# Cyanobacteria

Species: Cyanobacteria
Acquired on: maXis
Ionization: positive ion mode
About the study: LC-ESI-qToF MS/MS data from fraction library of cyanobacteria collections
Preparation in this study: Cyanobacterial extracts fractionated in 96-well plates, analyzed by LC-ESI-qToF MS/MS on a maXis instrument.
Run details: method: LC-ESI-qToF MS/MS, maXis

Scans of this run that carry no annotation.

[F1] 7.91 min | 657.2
657.3 (100), 657.4 (17), 655.3 (14), 369.2 (13), 55.9 (12), 231.9 (11), 265.2 (11), 267.1 (11), 362.0 (11), 234.0 (11), 220.1 (10), 232.2 (10), 355.2 (10), 357.2 (10), 561.3 (9), 235.1 (9), 371.3 (9), 220.9 (9)

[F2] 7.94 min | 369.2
369.2 (100), 327.2 (5), 367.2 (5), 369.3 (4), 328.2 (2), 277.2 (2), 105.1 (2), 201.2 (2), 310.1 (2), 367.3 (2), 311.0 (2), 177.8 (2), 215.2 (2), 290.1 (2), 147.4 (2), 291.6 (2), 150.8 (2), 239.1 (2)

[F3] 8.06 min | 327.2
327.2 (100), 287.3 (5), 325.2 (5), 325.2 (4), 113.1 (4), 284.1 (4), 265.2 (4), 278.9 (4), 240.2 (3), 245.6 (3), 286.3 (3), 289.7 (3), 305.1 (3), 309.4 (3), 144.5 (3), 282.2 (3), 143.6 (3), 95.1 (3)

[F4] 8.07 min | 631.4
327.2 (100), 328.2 (27), 631.5 (14), 345.2 (10), 288.9 (5), 362.9 (4), 329.2 (4), 153.2 (4), 330.3 (4), 346.2 (4), 328.3 (3), 544.0 (3), 381.1 (3), 271.2 (3), 233.7 (3), 345.1 (3), 560.9 (3), 592.4 (3)

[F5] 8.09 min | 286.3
286.3 (100), 220.9 (13), 95.1 (10), 156.8 (9), 260.2 (9), 284.3 (9), 227.2 (8), 222.3 (8), 259.2 (8), 228.2 (8), 148.3 (7), 284.3 (7), 267.2 (7), 202.2 (7), 168.1 (7), 240.2 (6), 190.2 (6), 177.2 (6)

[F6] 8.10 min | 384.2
384.2 (100), 327.2 (10), 328.2 (8), 272.1 (8), 330.3 (8), 206.4 (6), 325.1 (6), 345.2 (6), 363.2 (6), 379.2 (6), 196.1 (6), 219.1 (5), 242.7 (5), 133.1 (5), 165.0 (5), 238.7 (5), 367.3 (5), 333.7 (5)

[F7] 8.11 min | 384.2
384.2 (100), 272.1 (15), 273.1 (4), 246.1 (2), 382.3 (2), 199.1 (2), 327.2 (1), 83.6 (1), 345.2 (1), 332.1 (1), 363.2 (1), 384.0 (1), 242.0 (1), 275.1 (1), 219.1 (1), 205.2 (1), 313.7 (1), 360.3 (1)

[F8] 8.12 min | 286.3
286.3 (100), 284.3 (11), 165.0 (9), 51.5 (8), 249.2 (8), 182.1 (7), 265.2 (7), 193.6 (7), 220.9 (7), 215.0 (7), 248.9 (7), 189.2 (6), 108.8 (6), 267.2 (6), 254.2 (6), 165.4 (6), 141.1 (6), 246.1 (6)

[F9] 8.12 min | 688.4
384.2 (100), 385.2 (24), 327.2 (13), 345.2 (11), 386.2 (9), 272.1 (8), 402.2 (8), 686.5 (8), 387.2 (7), 279.1 (6), 533.8 (6), 345.3 (6), 484.9 (6), 284.8 (5), 179.1 (5), 404.2 (5), 93.4 (5), 601.1 (5)

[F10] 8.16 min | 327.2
251.1 (100), 327.2 (57), 105.1 (31), 325.3 (17), 286.3 (13), 252.1 (12), 194.1 (12), 160.1 (9), 313.7 (9), 261.2 (8), 281.2 (8), 325.2 (8), 188.0 (8), 56.4 (7), 128.1 (7), 192.1 (7), 80.1 (7), 207.1 (7)

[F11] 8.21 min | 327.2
251.1 (100), 327.2 (77), 252.1 (17), 325.2 (16), 105.1 (10), 286.3 (10), 325.2 (10), 249.2 (7), 241.5 (7), 324.8 (7), 175.5 (7), 324.9 (7), 189.2 (6), 289.6 (6), 149.1 (6), 214.9 (6), 181.1 (6), 285.1 (6)

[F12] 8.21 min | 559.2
339.1 (100), 428.2 (31), 559.4 (19), 424.2 (19), 340.1 (17), 429.2 (17), 235.1 (12), 559.3 (12), 364.2 (11), 413.2 (11), 137.1 (10), 337.2 (10), 249.1 (10), 461.2 (10), 105.1 (9), 243.1 (9), 111.4 (9), 341.1 (9)

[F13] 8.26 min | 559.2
339.1 (100), 340.1 (26), 428.2 (21), 243.1 (14), 429.2 (12), 559.4 (9), 559.3 (8), 137.1 (6), 424.2 (5), 341.1 (5), 349.1 (4), 425.2 (4), 445.2 (4), 138.1 (3), 529.3 (3), 443.2 (3), 414.2 (3), 319.1 (3)

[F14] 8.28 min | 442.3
288.1 (100), 442.3 (85), 218.1 (48), 289.1 (45), 338.1 (44), 384.2 (43), 178.4 (36), 400.2 (36), 319.1 (34), 220.5 (33), 113.1 (32), 170.0 (31), 135.1 (30), 179.0 (29), 199.1 (29), 219.1 (29), 262.9 (29), 377.3 (29)

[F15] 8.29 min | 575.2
355.1 (100), 356.1 (35), 444.2 (24), 445.2 (23), 357.1 (15), 571.2 (12), 154.0 (12), 418.8 (9), 287.2 (9), 301.2 (9), 532.2 (8), 403.2 (8), 575.2 (8), 283.2 (8), 350.9 (8), 361.9 (8), 227.0 (7), 354.1 (7)

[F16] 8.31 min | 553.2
553.3 (100), 551.3 (12), 551.2 (11), 226.9 (9), 486.9 (9), 414.9 (8), 478.2 (8), 276.9 (8), 227.1 (7), 275.1 (7), 250.2 (7), 551.4 (7), 347.1 (7), 419.0 (7), 144.0 (7), 284.0 (7), 318.2 (7), 551.4 (7)

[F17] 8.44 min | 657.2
657.3 (100), 639.3 (24), 640.3 (15), 641.3 (8), 657.4 (5), 655.3 (3), 439.8 (3), 312.0 (3), 357.2 (3), 591.3 (3), 639.8 (3), 330.8 (3), 519.4 (3), 620.8 (3), 650.8 (3), 328.2 (2), 643.4 (2), 636.4 (2)

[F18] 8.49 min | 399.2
399.2 (100), 397.3 (3), 357.2 (2), 399.3 (1), 156.1 (1), 243.1 (1), 396.3 (1), 358.2 (1), 380.7 (1), 397.2 (1), 301.2 (1), 366.2 (1), 384.3 (1), 262.2 (1), 273.1 (1), 276.1 (1), 207.8 (1), 277.8 (1)

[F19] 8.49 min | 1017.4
399.2 (100), 400.2 (19), 401.2 (12), 398.3 (8), 617.5 (6), 398.9 (6), 135.3 (5), 257.0 (5), 644.3 (5), 397.3 (5), 399.1 (4), 300.1 (4), 548.8 (4), 618.6 (4), 639.3 (4), 641.3 (4), 371.0 (4), 330.8 (4)

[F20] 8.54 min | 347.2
347.3 (100), 347.2 (12), 162.9 (7), 237.1 (7), 305.0 (7), 300.2 (7), 74.1 (7), 318.9 (7), 236.2 (7), 286.0 (7), 256.2 (6), 309.2 (6), 61.7 (6), 235.0 (6), 326.2 (6), 149.1 (6), 278.7 (6), 172.1 (6)

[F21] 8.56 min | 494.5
494.6 (100), 288.9 (20), 227.0 (13), 362.9 (11), 266.2 (9), 424.9 (8), 345.2 (8), 446.3 (7), 204.0 (7), 177.1 (7), 351.2 (7), 213.1 (6), 255.2 (6), 491.3 (6), 356.9 (6), 398.0 (6), 460.3 (6), 250.1 (6)

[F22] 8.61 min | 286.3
286.3 (100), 220.9 (12), 284.3 (12), 180.5 (7), 121.1 (6), 268.3 (6), 229.1 (6), 252.0 (6), 269.2 (6), 257.2 (6), 123.1 (5)

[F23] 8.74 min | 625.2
625.3 (100), 424.9 (8), 227.0 (7), 623.3 (6), 444.2 (6), 623.4 (5), 309.7 (5), 249.0 (5), 250.3 (5), 428.2 (5), 578.2 (5), 275.1 (4), 437.2 (4), 445.2 (4), 612.4 (4), 429.2 (4), 486.9 (4), 581.8 (4)

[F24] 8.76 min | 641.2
641.3 (100), 639.4 (3), 641.4 (2), 500.1 (2), 301.2 (2), 641.4 (2), 205.1 (1), 211.0 (1), 400.2 (1), 441.5 (1), 599.2 (1), 279.2 (1), 331.2 (1), 511.0 (1), 227.0 (1), 430.8 (1), 507.1 (1), 517.7 (1)

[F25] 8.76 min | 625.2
625.3 (100), 105.1 (20), 288.9 (17), 424.9 (15), 625.4 (15), 331.2 (12), 623.3 (12), 583.8 (11), 622.8 (9), 622.3 (8), 167.1 (8), 362.9 (8), 366.9 (8), 589.3 (8), 133.0 (7), 291.6 (7), 541.7 (7), 621.9 (7)

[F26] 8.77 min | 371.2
371.3 (100), 371.2 (37), 179.1 (10), 357.2 (9), 79.9 (9), 175.1 (9), 258.3 (9), 327.2 (9), 178.1 (9), 217.0 (8), 275.6 (8), 276.0 (7), 308.2 (7), 340.2 (7), 125.7 (7), 131.1 (7), 281.0 (7), 288.9 (7)

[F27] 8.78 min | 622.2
421.2 (100), 339.1 (69), 105.1 (54), 330.1 (52), 209.1 (43), 330.6 (42), 243.1 (41), 620.3 (41), 340.4 (40), 499.2 (39), 210.1 (39), 622.3 (38), 165.1 (35), 357.3 (35), 48.2 (34), 159.0 (34), 340.2 (34), 557.3 (34)

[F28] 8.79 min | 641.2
641.3 (100), 639.4 (2), 321.1 (1), 330.2 (1), 372.4 (1), 606.4 (1), 169.1 (1), 209.1 (1), 424.9 (1), 548.3 (1), 550.2 (1), 246.9 (1), 567.0 (1), 637.3 (1), 638.3 (1), 299.0 (1), 548.4 (1), 626.6 (1)

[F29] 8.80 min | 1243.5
641.3 (100), 642.3 (42), 643.3 (21), 644.3 (9), 645.3 (4), 425.3 (3), 642.4 (3), 592.3 (3), 227.0 (2), 159.0 (2), 437.1 (2), 717.8 (2), 327.9 (2), 634.9 (2), 597.8 (2), 644.1 (2), 625.3 (2), 645.6 (2)

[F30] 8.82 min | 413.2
413.2 (100), 371.2 (8), 371.2 (7), 301.2 (6), 346.2 (5), 277.9 (5), 369.2 (4), 337.2 (4), 301.8 (4), 413.3 (4), 116.1 (4), 121.5 (4), 301.1 (4), 411.3 (4), 151.1 (4), 398.3 (4), 266.5 (4), 121.0 (3)

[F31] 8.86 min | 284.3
284.3 (100), 265.3 (3), 282.2 (3), 164.7 (3), 227.3 (3), 140.0 (3), 223.1 (3), 284.2 (3), 86.3 (2), 103.0 (2), 125.6 (2), 72.7 (2), 130.1 (2), 226.1 (2), 269.3 (2), 115.3 (2), 109.1 (2), 250.7 (2)

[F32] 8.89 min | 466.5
466.5 (100), 466.4 (12), 354.2 (8), 437.2 (8), 331.9 (8), 339.9 (8), 409.2 (8), 242.3 (7), 266.1 (7), 330.2 (6), 276.2 (6), 330.9 (6), 466.8 (6), 230.1 (5), 270.3 (5), 426.2 (5), 207.1 (5), 252.0 (5)

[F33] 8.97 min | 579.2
579.2 (100), 411.2 (14), 577.4 (11), 259.2 (10), 172.1 (10), 543.7 (9), 577.4 (9), 213.1 (9), 306.1 (9), 228.1 (9), 262.2 (8), 317.2 (8), 514.9 (8), 127.1 (8), 392.9 (8), 457.7 (8), 255.2 (8), 576.3 (8)

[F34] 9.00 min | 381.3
381.3 (100), 109.1 (9), 219.0 (9), 381.2 (9), 53.3 (8), 339.1 (8), 145.9 (8), 328.8 (7), 256.1 (7), 276.1 (7), 252.1 (7), 265.1 (7), 329.1 (7), 123.1 (7), 338.1 (7), 339.2 (7), 52.0 (6), 282.6 (6)

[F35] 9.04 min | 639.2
639.3 (100), 637.4 (3), 504.8 (2), 637.2 (2), 639.4 (2), 428.2 (2), 639.4 (2), 227.0 (2), 444.2 (2), 627.8 (1), 637.3 (1), 639.2 (1), 387.5 (1), 550.7 (1), 636.3 (1), 216.9 (1), 341.1 (1), 193.1 (1)

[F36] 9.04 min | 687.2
687.3 (100), 444.3 (10), 435.2 (10), 685.4 (10), 687.5 (10), 623.3 (9), 653.5 (8), 104.1 (8), 192.1 (8), 687.4 (8), 466.9 (8), 475.2 (8), 573.9 (8), 383.4 (7), 410.2 (7), 101.1 (7), 314.3 (7), 416.3 (7)

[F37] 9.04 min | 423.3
423.3 (100), 288.9 (15), 220.9 (9), 310.7 (8), 354.3 (8), 394.0 (8), 370.2 (8), 174.9 (8), 184.9 (7), 185.7 (7), 279.1 (7), 322.2 (7), 357.1 (7), 328.9 (7), 336.1 (7), 353.1 (7), 125.0 (7), 318.2 (7)

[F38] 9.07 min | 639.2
639.3 (100), 227.0 (8), 637.2 (5), 362.1 (4), 444.2 (4), 326.6 (3), 639.2 (3), 111.4 (3), 278.1 (3), 367.1 (3), 356.1 (3), 431.9 (3), 430.9 (3), 637.3 (3), 637.4 (3), 573.1 (3), 205.2 (3), 256.2 (3)

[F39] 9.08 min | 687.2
687.3 (100), 425.2 (24), 426.2 (13), 685.4 (12), 227.0 (11), 640.3 (9), 308.9 (7), 624.3 (6), 163.1 (6), 515.5 (5), 313.2 (5), 337.2 (5), 488.9 (5), 262.9 (5), 580.4 (5), 581.3 (5), 473.3 (5), 687.5 (5)

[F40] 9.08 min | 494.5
494.6 (100), 227.0 (23), 288.9 (12), 134.0 (9), 381.2 (8), 123.0 (7), 199.4 (7), 270.3 (6), 179.1 (6), 471.4 (6), 153.4 (6), 204.1 (6), 315.7 (6), 242.3 (6), 292.1 (5), 342.2 (5), 361.6 (5), 220.9 (5)

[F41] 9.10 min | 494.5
494.6 (100), 227.0 (14), 406.7 (11), 381.3 (9), 113.1 (8), 290.2 (8), 491.3 (7), 213.0 (7), 455.1 (7), 157.1 (7), 362.9 (7), 385.1 (7), 492.5 (7), 323.1 (6), 329.2 (6), 425.3 (6), 179.0 (6), 270.3 (6)

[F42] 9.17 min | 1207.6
615.3 (100), 616.3 (40), 617.4 (19), 528.3 (7), 560.3 (7), 373.3 (6), 404.9 (5), 612.3 (5), 904.8 (5), 227.0 (4), 1037.7 (4), 1157.7 (4), 1142.6 (4), 334.9 (4), 618.4 (4), 615.1 (4), 833.3 (4), 1130.2 (4)

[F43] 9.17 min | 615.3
615.3 (100), 589.3 (11), 105.1 (8), 485.3 (8), 613.3 (7), 227.0 (6), 486.3 (5), 530.3 (4), 529.3 (4), 233.2 (4), 289.1 (4), 91.0 (4), 612.0 (4), 613.4 (3), 427.2 (3), 501.2 (3), 106.1 (3), 556.8 (3)

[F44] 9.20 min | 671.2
671.3 (100), 567.2 (8), 566.2 (7), 640.3 (7), 641.3 (5), 227.0 (2), 551.2 (2), 669.4 (2), 569.2 (2), 630.6 (2), 308.1 (2), 262.9 (2), 310.2 (2), 382.2 (2), 362.9 (2), 285.2 (2), 430.9 (2), 669.4 (1)

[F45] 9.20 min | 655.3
655.3 (100), 624.3 (28), 550.2 (15), 551.3 (12), 521.3 (11), 625.3 (10), 653.4 (10), 226.9 (9), 333.2 (9), 339.3 (9), 156.1 (8), 382.8 (8), 535.2 (8), 294.9 (8), 375.3 (8), 319.2 (8), 449.3 (8), 442.9 (8)

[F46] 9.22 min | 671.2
671.3 (100), 566.2 (7), 227.0 (6), 551.2 (4), 640.3 (4), 669.5 (4), 567.2 (3), 641.3 (3), 667.4 (3), 669.4 (3), 671.1 (3), 396.2 (2), 267.1 (2), 393.2 (2), 669.3 (2), 670.8 (2), 52.5 (2), 568.2 (2)

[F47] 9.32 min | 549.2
549.3 (100), 549.0 (2), 348.6 (1), 453.3 (1), 530.4 (1), 254.7 (1), 546.3 (1), 266.1 (1), 515.8 (1), 159.0 (1), 405.2 (1), 451.3 (1), 280.3 (1), 518.3 (1), 532.3 (1), 219.2 (1), 469.4 (1), 227.0 (1)

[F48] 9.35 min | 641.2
641.3 (100), 639.3 (11), 640.9 (1), 173.1 (1), 220.9 (1), 259.2 (1), 544.7 (1), 640.9 (1), 641.2 (1), 424.9 (1), 379.9 (1), 400.3 (1), 405.8 (1), 603.3 (1), 585.9 (1), 596.7 (1), 355.3 (1), 588.3 (1)

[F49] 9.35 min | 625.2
625.3 (100), 424.9 (7), 277.2 (6), 340.4 (5), 613.3 (5), 291.1 (5), 439.3 (5), 442.8 (5), 499.2 (5), 528.0 (5), 216.9 (4), 219.1 (4), 220.9 (4), 270.8 (4), 320.8 (4), 409.1 (4), 227.0 (4), 341.1 (4)

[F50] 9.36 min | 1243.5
641.3 (100), 642.3 (45), 643.3 (17), 644.3 (9), 639.3 (6), 627.3 (4), 226.9 (4), 362.9 (3), 645.3 (3), 625.3 (3), 566.9 (3), 628.7 (2), 490.9 (2), 328.0 (2), 430.9 (2), 692.8 (2), 647.3 (2), 560.0 (2)

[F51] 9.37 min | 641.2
641.3 (100), 639.3 (9), 227.0 (2), 288.9 (1), 641.5 (1), 639.4 (1), 272.7 (1), 641.2 (1), 571.4 (1), 347.9 (1), 641.1 (1), 512.8 (1), 301.2 (1), 447.8 (1), 421.2 (1), 582.4 (1), 323.1 (1), 199.1 (1)

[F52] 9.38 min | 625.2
625.3 (100), 424.9 (11), 227.0 (7), 282.1 (6), 330.9 (6), 625.6 (6), 340.4 (5), 220.9 (5), 291.6 (5), 622.3 (5), 283.1 (5), 356.9 (5), 594.3 (5), 201.0 (5), 601.8 (5), 157.1 (5), 191.2 (5), 295.1 (5)

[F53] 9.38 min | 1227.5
625.3 (100), 626.3 (57), 627.3 (20), 628.3 (7), 227.0 (3), 624.3 (3), 1140.7 (3), 547.4 (3), 499.8 (3), 497.2 (3), 535.9 (2), 560.9 (2), 852.8 (2), 566.9 (2), 597.1 (2), 105.1 (2), 625.1 (2), 626.5 (2)

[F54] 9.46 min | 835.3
429.2 (100), 218.1 (60), 219.1 (18), 430.2 (17), 227.0 (14), 431.2 (14), 432.2 (10), 218.1 (9), 220.1 (9), 172.1 (9), 429.3 (7), 430.9 (6), 45.6 (5), 173.1 (5), 175.4 (5), 447.2 (5), 133.1 (5), 174.1 (5)

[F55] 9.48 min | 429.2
429.2 (100), 218.1 (87), 227.0 (21), 219.1 (10), 159.0 (7), 116.1 (7), 220.1 (6), 429.3 (5), 172.1 (4), 217.8 (3), 256.1 (3), 152.4 (3), 284.1 (3), 156.1 (2), 217.5 (2), 107.1 (2), 220.9 (2), 269.9 (2)

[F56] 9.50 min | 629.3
629.4 (100), 627.3 (15), 598.4 (11), 226.9 (10), 625.3 (10), 626.3 (9), 185.1 (8), 135.1 (8), 294.2 (8), 459.3 (7), 135.0 (7), 172.0 (7), 263.1 (7), 430.9 (7), 358.6 (7), 424.9 (7), 405.2 (7), 626.7 (7)

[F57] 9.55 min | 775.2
775.3 (100), 226.9 (21), 159.0 (12), 703.9 (9), 772.5 (9), 670.3 (9), 430.9 (8), 693.4 (8), 773.4 (7), 301.2 (7), 599.9 (7), 329.2 (7), 479.2 (7), 567.9 (7), 172.1 (6), 311.2 (6), 493.6 (6), 624.3 (6)

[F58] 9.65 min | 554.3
554.4 (100), 551.9 (19), 551.6 (10), 199.1 (8), 543.4 (7), 551.4 (6), 430.9 (6), 552.3 (5), 524.4 (4), 134.1 (4), 395.2 (4), 466.3 (4), 232.6 (4), 528.0 (4), 551.3 (4), 511.4 (4), 551.4 (4), 508.1 (4)

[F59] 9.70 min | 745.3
640.3 (100), 641.3 (59), 642.3 (22), 745.3 (13), 643.3 (7), 644.3 (1), 745.5 (1)

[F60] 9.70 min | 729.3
624.3 (100), 625.3 (89), 626.3 (23), 533.2 (7), 729.4 (6), 627.3 (3), 602.3 (2), 624.1 (2), 534.3 (2), 609.3 (2), 576.4 (2), 611.3 (2), 626.4 (2), 665.4 (2), 74.4 (2), 623.8 (2), 625.1 (2), 565.3 (1)

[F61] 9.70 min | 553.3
553.4 (100), 550.6 (19), 497.3 (15), 551.3 (15), 192.2 (12), 551.6 (12), 417.2 (11), 269.3 (10), 272.2 (10), 553.3 (9), 423.3 (9), 336.3 (9), 218.1 (8), 323.2 (8), 435.7 (8), 355.1 (8), 507.1 (8), 544.4 (8)

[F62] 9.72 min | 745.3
640.3 (100), 641.3 (59), 642.3 (22), 745.3 (13), 643.3 (7)

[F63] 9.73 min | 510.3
510.3 (100), 508.6 (55), 361.2 (11), 510.6 (11), 306.9 (10), 464.1 (9), 508.4 (8), 499.3 (8), 446.3 (8), 510.5 (8), 272.2 (7), 373.2 (7), 463.8 (7), 507.3 (7), 440.2 (6), 507.2 (6), 472.3 (6), 507.7 (6)

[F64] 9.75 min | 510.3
510.3 (100), 508.6 (55), 442.9 (16), 510.6 (16), 226.9 (13), 238.9 (12), 284.3 (10), 499.9 (10), 434.3 (9), 466.3 (9), 490.5 (8), 207.1 (8), 147.1 (8), 402.1 (8), 497.3 (8), 507.3 (8), 446.2 (7), 305.9 (7)

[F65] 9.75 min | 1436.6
624.3 (100), 729.4 (83), 625.3 (59), 730.4 (43), 626.3 (25), 731.4 (15), 627.3 (6), 732.4 (3), 980.7 (3), 474.3 (3), 628.3 (3), 600.0 (3), 627.2 (3), 799.7 (2), 159.4 (2), 227.0 (2), 624.2 (2), 712.6 (2)

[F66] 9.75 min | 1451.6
640.3 (100), 745.3 (78), 641.3 (64), 746.3 (38), 642.3 (19), 643.3 (10), 747.3 (9), 748.4 (7), 702.8 (6), 706.7 (6), 640.5 (6), 1404.5 (6), 640.1 (6), 226.9 (5), 520.2 (5), 644.3 (5), 491.4 (5), 340.7 (5)

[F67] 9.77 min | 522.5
522.6 (100), 520.6 (13), 489.8 (8), 199.1 (8), 159.0 (8), 303.1 (6), 226.9 (6), 386.9 (6), 307.2 (6), 270.3 (6), 484.2 (6), 98.6 (6), 286.1 (6), 252.9 (5), 269.1 (5), 488.3 (5), 389.9 (5), 488.8 (5)

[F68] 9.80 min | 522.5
522.6 (100), 488.8 (10), 520.6 (9), 456.9 (9), 388.8 (8), 320.9 (8), 488.3 (7), 447.2 (6), 241.1 (6), 287.1 (6), 522.3 (6), 163.0 (6), 184.9 (6), 324.7 (5), 329.1 (5), 522.8 (5), 173.1 (5), 232.6 (5)

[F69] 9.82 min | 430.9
227.0 (100), 294.9 (23), 159.0 (15), 128.3 (10), 346.8 (10), 122.1 (9), 375.2 (9), 111.0 (9), 431.2 (9), 321.2 (8), 428.3 (8), 428.2 (8), 182.0 (8), 135.1 (8), 145.0 (8), 203.1 (8), 218.1 (8), 369.8 (8)

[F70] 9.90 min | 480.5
480.6 (100), 395.2 (6), 184.9 (6), 216.9 (5), 285.2 (5), 121.1 (5), 58.3 (5), 282.8 (5), 447.3 (5), 409.9 (5), 477.5 (5), 480.4 (5), 369.2 (5), 429.7 (5), 444.8 (5), 478.3 (5), 227.0 (4), 478.8 (4)

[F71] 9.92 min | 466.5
466.5 (100), 466.3 (14), 466.8 (8), 260.2 (3), 284.8 (2), 463.8 (2), 249.1 (2), 266.6 (2), 425.8 (2), 430.8 (2), 341.5 (2), 384.6 (2), 274.2 (2), 365.2 (2), 152.4 (2), 263.1 (2), 289.3 (2), 459.7 (2)

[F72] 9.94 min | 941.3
941.4 (100), 227.0 (34), 430.9 (22), 159.0 (20), 941.6 (20), 838.8 (19), 702.8 (18), 196.0 (17), 939.6 (17), 836.3 (17), 130.2 (16), 803.4 (15), 201.1 (15), 735.3 (15), 397.2 (14), 406.2 (13), 101.6 (13), 362.9 (13)

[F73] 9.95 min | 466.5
466.5 (100), 214.3 (8), 466.8 (7), 188.0 (5), 466.3 (5), 402.8 (5), 112.9 (4), 249.1 (4), 173.1 (4), 196.9 (4), 402.7 (4), 463.6 (4), 255.6 (4), 242.3 (3), 352.8 (3), 466.7 (3)

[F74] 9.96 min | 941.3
941.4 (100), 227.0 (28), 522.6 (15), 836.4 (14), 430.9 (13), 362.9 (11), 906.8 (10), 172.1 (9), 641.3 (9), 770.9 (8), 268.1 (8), 910.0 (8), 507.2 (8), 939.6 (8), 446.9 (8), 924.8 (8), 288.2 (7), 696.3 (7)
